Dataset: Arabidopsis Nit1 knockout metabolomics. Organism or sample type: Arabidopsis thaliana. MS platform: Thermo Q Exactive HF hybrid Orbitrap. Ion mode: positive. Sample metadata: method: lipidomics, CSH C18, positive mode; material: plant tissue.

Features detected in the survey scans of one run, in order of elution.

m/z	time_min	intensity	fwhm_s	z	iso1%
688.623	7.18	5.9e5	3	1	41
470.436	7.19	1.1e6	3	1	32
818.227	7.19	4.0e5	3	1	62
276.199	7.19	3.8e5	60	-	-
383.368	7.19	3.3e5	3	1	27
131.163	7.21	1.9e6	17	1	3
448.841	7.21	5.8e5	3	-	-
1056.276	7.21	3.8e5	3	-	-
787.601	7.21	3.0e6	6	1	53
840.673	7.21	2.8e6	4	1	57
666.640	7.21	1.2e6	4	1	56
704.617	7.21	9.0e5	3	1	37
425.802	7.21	8.2e5	6	2	50
896.673	7.21	5.6e5	3	1	69
1057.277	7.21	4.5e5	3	1	83
810.676	7.21	3.6e5	2	-	-
747.608	7.22	3.7e6	4	1	70
852.649	7.22	1.2e6	3	1	60
708.651	7.22	9.7e5	5	1	42
765.616	7.22	7.0e5	2	-	-
640.623	7.22	6.6e5	3	1	47
766.621	7.22	5.9e5	3	-	-
678.641	7.22	3.4e5	3	-	-
593.277	7.23	8.0e5	7	1	49
214.106	7.23	6.1e5	10	-	-
144.175	7.23	5.8e5	39	-	-
132.138	7.23	4.8e5	56	-	-
160.023	7.23	7.7e5	11	-	-
871.759	7.24	7.4e5	6	-	-
879.704	7.25	3.5e5	4	-	-
864.548	7.25	9.0e5	4	-	-
870.565	7.26	1.3e6	5	-	-
848.613	7.26	6.1e5	3	-	-
904.950	7.26	6.0e5	5	-	-
856.550	7.27	1.7e6	5	1	44
812.559	7.27	1.2e6	4	1	61
218.642	7.27	6.9e5	4	-	-
218.648	7.27	3.7e5	4	-	-
978.753	7.28	7.8e5	4	-	-
850.598	7.29	6.3e5	3	-	-
